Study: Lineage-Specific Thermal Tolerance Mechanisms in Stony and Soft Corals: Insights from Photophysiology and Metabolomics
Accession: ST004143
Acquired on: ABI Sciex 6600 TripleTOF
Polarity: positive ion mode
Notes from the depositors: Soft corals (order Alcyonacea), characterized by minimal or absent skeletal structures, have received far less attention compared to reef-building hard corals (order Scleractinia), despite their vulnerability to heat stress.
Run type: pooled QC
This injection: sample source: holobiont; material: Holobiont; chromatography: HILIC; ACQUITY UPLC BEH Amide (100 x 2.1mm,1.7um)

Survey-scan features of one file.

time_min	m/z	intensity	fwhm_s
1.59	262.238	6.2e6	5
1.59	784.296	1.3e6	13
1.59	185.133	9.9e5	7
1.60	99.067	3.4e6	89
1.60	331.284	2.8e6	9
1.60	824.604	2.2e6	35
1.60	510.364	1.7e6	7
1.60	359.258	1.7e6	30
1.60	777.492	1.4e6	7
1.61	98.071	1.2e7	96
1.61	820.572	5.0e6	33
1.61	162.103	4.8e6	98
1.61	515.319	3.1e6	10
1.61	189.114	2.9e6	88
1.61	165.114	2.8e6	96
1.61	213.113	2.5e6	79
1.61	203.129	1.6e6	53
1.61	771.601	1.5e6	34
1.61	145.101	1.3e6	8
1.61	263.237	1.2e6	7
1.61	604.566	1.1e6	12
1.61	117.070	9.8e5	9
1.62	99.055	1.6e7	108
1.62	110.071	1.3e7	99
1.62	313.274	1.2e7	9
1.62	84.056	9.2e6	94
1.62	112.087	5.3e6	94
1.62	85.076	3.6e6	97
1.62	87.055	2.9e6	79
1.62	85.040	2.9e6	113
1.62	123.067	2.7e6	94
1.62	140.093	2.5e6	77
1.62	172.087	2.3e6	91
1.62	114.066	2.2e6	86
1.62	261.221	1.9e6	11
1.62	806.568	1.8e6	33
1.62	95.086	1.7e6	26
1.62	84.064	1.4e6	7
1.62	179.104	9.7e5	3
1.63	96.056	8.1e6	102
1.63	530.333	8.0e6	9
1.63	275.201	7.7e6	9
1.63	89.068	4.2e6	3
1.63	120.056	3.0e6	97
1.63	284.295	2.4e6	17
1.63	635.467	2.3e6	34
1.63	951.586	1.9e6	29
1.63	306.264	1.8e6	9
1.63	81.045	1.2e6	16
1.63	160.062	1.1e6	6
1.63	97.040	9.8e5	7
1.65	259.206	9.9e6	9
1.65	493.280	6.8e6	9
1.65	163.098	5.5e6	94
1.65	241.195	5.0e6	9
1.65	353.270	3.5e6	8
1.65	495.296	3.5e6	8
1.65	335.258	1.5e6	26
1.65	328.357	1.5e6	6
1.65	131.086	1.3e6	17
1.65	823.591	1.3e6	19
1.65	119.086	1.2e6	12
1.65	775.478	1.1e6	7
1.65	133.101	1.1e6	5
1.66	333.242	7.4e6	15
1.66	277.216	2.9e6	8
1.66	176.118	2.6e6	94
1.66	551.261	1.3e6	8
1.66	187.148	1.3e6	7
1.66	332.230	1.2e6	7
1.66	607.436	1.2e6	16
1.66	75.055	1.2e6	8
1.66	163.148	1.1e6	5
1.66	157.101	1.0e6	5
1.67	610.427	3.1e6	8
1.67	609.452	2.3e6	28
1.67	388.254	2.1e6	11
1.67	555.328	1.4e6	5
1.67	544.348	1.2e6	3
1.67	494.177	1.1e6	4
1.68	136.112	1.6e6	46
1.68	125.090	1.3e6	21
1.68	611.466	1.1e6	13
1.68	251.066	9.6e5	6
1.69	574.432	5.9e6	8
1.69	596.414	3.5e6	7
1.69	161.107	2.0e6	75
1.69	143.118	1.9e6	7
1.69	951.508	1.6e6	19
1.69	89.179	1.3e6	20
1.69	214.083	1.2e6	5
1.69	192.124	1.2e6	20
1.70	150.066	1.3e6	6
1.70	792.590	1.3e6	20
1.70	904.593	1.2e6	16
1.70	469.193	1.0e6	7
1.70	191.093	9.6e5	9
1.71	349.274	1.3e7	5
1.71	560.416	3.3e6	7
1.71	582.398	2.7e6	6
